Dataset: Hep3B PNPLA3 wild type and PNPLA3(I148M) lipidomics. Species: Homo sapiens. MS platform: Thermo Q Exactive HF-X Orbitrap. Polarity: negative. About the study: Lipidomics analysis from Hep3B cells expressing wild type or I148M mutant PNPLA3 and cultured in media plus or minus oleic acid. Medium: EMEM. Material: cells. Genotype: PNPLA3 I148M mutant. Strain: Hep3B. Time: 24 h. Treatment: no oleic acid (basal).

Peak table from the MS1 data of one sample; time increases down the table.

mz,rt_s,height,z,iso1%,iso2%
769.571,968,1.6e5,-,-,-
695.595,968,1.1e5,1,31,-
1519.845,968,7.9e4,1,81,-
1373.842,968,7.4e4,1,116,76
632.599,968,7.0e4,-,-,-
668.577,968,6.7e4,1,69,52
1467.832,968,4.6e4,1,97,-
1008.900,968,3.8e4,-,-,-
530.310,968,3.7e4,-,-,-
1095.853,969,2.7e5,1,64,-
792.587,969,1.8e5,-,-,-
937.675,969,7.4e4,-,-,-
539.505,969,6.7e4,-,-,-
958.576,969,6.4e4,1,82,-
1004.725,969,5.9e4,-,-,-
791.611,969,4.5e4,-,-,-
662.609,969,4.3e4,-,-,-
807.596,969,3.6e4,-,-,-
890.589,970,2.5e5,1,55,19
922.660,970,2.0e5,1,54,-
776.603,970,1.6e5,-,-,-
1150.782,970,1.1e5,1,87,-
473.282,970,9.6e4,-,-,-
708.614,970,9.1e4,1,42,-
928.626,970,8.2e4,1,66,-
727.647,970,6.6e4,-,-,-
872.564,970,3.4e4,-,-,-
1264.775,970,2.1e5,1,59,33
214.384,970,7.7e4,-,-,-
224.880,970,7.2e4,-,-,-
812.585,970,5.9e4,-,-,-
902.609,970,5.5e4,-,-,-
1161.807,970,4.4e4,-,-,-
808.668,970,4.4e4,-,-,-
1044.856,970,3.8e4,-,-,-
1274.795,971,2.2e5,1,74,43
657.474,971,1.1e5,-,-,-
778.639,971,9.3e4,-,-,-
836.629,971,8.0e4,-,-,-
1097.859,971,6.5e4,-,-,-
1332.762,971,5.4e4,1,99,-
1055.733,971,4.6e4,-,-,-
761.640,971,3.5e4,-,-,-
752.602,972,1.1e5,1,34,-
1510.935,972,8.9e4,1,75,41
1342.783,972,6.1e4,1,68,-
760.514,972,3.7e4,-,-,-
771.578,972,3.7e4,-,-,-
764.603,973,2.5e5,1,56,15
1160.804,973,7.1e4,-,-,-
684.615,974,5.0e4,1,66,-
248.888,974,3.6e4,-,-,-
850.622,974,3.5e4,-,-,-
936.671,975,1.1e5,-,-,-
696.616,975,1.1e5,1,71,-
1168.794,975,3.8e4,-,-,-
742.632,976,6.8e4,-,-,-
1307.856,976,4.9e4,1,86,-
749.603,976,4.0e4,-,-,-
834.529,976,3.9e4,-,-,-
640.589,977,6.2e4,-,-,-
941.638,977,3.4e4,-,-,-
704.621,978,1.2e5,1,45,-
868.689,978,1.2e5,1,66,-
708.577,978,4.6e4,-,-,-
372.901,978,3.9e4,-,-,-
848.652,978,3.5e4,-,-,-
993.651,979,1.5e5,-,-,-
830.674,979,7.7e4,-,-,-
642.560,979,5.3e4,-,-,-
750.586,979,4.4e4,-,-,-
606.584,979,3.8e4,-,-,-
326.187,979,3.8e4,-,-,-
1034.736,980,2.0e5,1,71,27
800.611,980,1.1e5,1,25,-
894.620,980,1.0e5,1,54,-
1129.624,980,5.6e4,1,66,-
988.637,980,5.3e4,-,-,-
214.388,980,5.3e4,-,-,-
995.660,980,5.0e4,-,-,-
1123.608,980,3.5e4,-,-,-
797.655,981,2.0e5,1,63,24
927.673,981,1.2e5,1,41,-
710.627,981,6.0e4,-,-,-
669.580,981,4.4e4,-,-,-
1055.621,982,4.3e4,1,56,-
748.618,982,3.7e4,-,-,-
847.649,982,3.7e4,-,-,-
666.605,983,6.4e4,-,-,-
920.638,983,3.7e4,-,-,-
983.840,984,1.2e5,1,72,24
734.593,984,7.5e4,-,-,-
1062.642,984,4.7e4,-,-,-
1051.828,985,1.3e5,1,70,26
850.633,985,5.9e4,1,62,-
1221.821,986,9.7e4,1,85,-
713.537,986,5.9e4,-,-,-
629.443,986,5.7e4,1,36,-
1175.814,986,4.2e4,-,-,-
1384.755,986,1.2e5,1,89,36
